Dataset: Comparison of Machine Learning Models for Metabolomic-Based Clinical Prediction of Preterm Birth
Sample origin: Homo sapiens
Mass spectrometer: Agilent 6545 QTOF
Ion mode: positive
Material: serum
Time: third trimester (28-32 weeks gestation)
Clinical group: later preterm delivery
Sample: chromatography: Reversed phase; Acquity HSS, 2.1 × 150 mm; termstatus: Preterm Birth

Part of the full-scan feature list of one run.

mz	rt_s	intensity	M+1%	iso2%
342.176	503	8.7e2	-	-
300.090	503	5.6e2	-	-
340.156	503	5.6e2	-	-
374.163	504	2.2e3	23	-
199.094	504	1.7e3	-	-
208.099	504	1.2e3	31	-
208.065	504	9.2e2	-	-
57.069	504	9.0e2	-	-
317.171	504	6.0e2	-	-
392.135	504	5.8e2	-	-
259.064	504	5.6e2	-	-
262.143	504	3.2e3	-	-
472.302	504	1.2e3	23	-
315.135	504	8.5e2	35	-
161.096	504	7.8e2	-	-
333.137	504	6.7e2	-	-
725.462	504	5.3e2	-	-
339.153	504	3.6e3	-	-
593.385	504	2.6e3	-	-
367.171	504	2.1e3	19	-
233.153	504	1.2e3	-	-
450.320	504	1.2e3	-	-
187.586	504	9.1e2	-	-
550.362	504	8.8e2	-	-
269.148	504	5.7e2	-	-
269.172	505	2.1e3	-	-
137.523	505	1.1e3	-	-
347.182	505	1.1e3	-	-
242.070	505	1.0e3	-	-
531.218	505	8.5e2	-	-
278.117	505	7.7e2	-	-
275.161	505	2.7e3	-	-
307.048	505	2.0e3	-	-
172.052	505	9.3e2	-	-
324.038	505	8.3e2	-	-
114.502	505	8.3e2	-	-
93.988	505	7.4e2	-	-
594.388	505	6.5e2	-	-
454.281	506	1.0e3	-	-
549.359	506	3.2e3	-	-
379.208	506	6.8e2	-	-
209.117	507	8.2e2	-	-
251.127	507	1.4e3	-	-
255.098	507	1.0e3	-	-
174.560	507	6.3e2	-	-
417.246	507	6.2e2	-	-
439.229	508	3.7e3	21	-
432.268	508	7.0e2	-	-
228.101	508	6.7e2	-	-
355.079	508	5.3e2	-	-
333.202	509	4.0e3	15	-
219.174	510	1.1e3	-	-
445.198	510	1.0e3	-	-
561.359	510	2.1e3	28	-
410.255	510	5.2e2	-	-
462.310	511	1.0e3	-	-
489.302	511	1.7e3	29	-
142.976	511	1.4e3	-	-
363.177	511	1.5e3	24	-
231.136	512	3.1e3	12	-
339.177	512	2.3e3	20	-
277.140	512	8.7e2	-	-
335.218	513	1.0e3	-	-
305.172	513	5.3e2	-	-
122.097	513	1.4e3	-	-
121.088	513	1.3e3	-	-
305.208	514	3.8e3	25	-
269.208	514	2.2e3	18	-
475.286	514	6.2e2	-	-
637.398	514	8.2e2	61	-
160.957	514	6.7e2	-	-
563.338	515	5.5e2	-	-
158.962	515	3.7e3	-	-
186.956	515	1.1e3	-	-
321.166	515	9.1e2	-	-
453.166	515	7.9e2	-	-
415.210	516	1.3e3	-	-
186.185	516	9.4e2	-	-
615.380	516	9.3e2	25	-
473.145	516	6.9e2	-	-
249.146	516	8.2e2	-	-
491.299	516	7.7e2	-	-
419.239	516	7.6e2	-	-
469.286	518	9.9e2	-	-
261.146	519	8.7e2	-	-
519.313	519	6.0e2	-	-
571.354	519	8.9e2	69	-
447.273	519	1.3e3	-	-
593.869	519	5.9e2	-	-
373.255	520	2.8e3	-	-
348.989	520	1.8e3	-	-
350.986	520	1.5e3	-	-
289.177	520	1.0e3	-	-
405.260	520	6.5e2	-	-
352.983	520	5.3e2	-	-
239.125	520	1.6e3	-	-
417.224	520	5.7e2	-	-
374.258	521	5.8e2	-	-
255.194	521	5.4e2	-	-
339.213	521	1.1e3	-	-
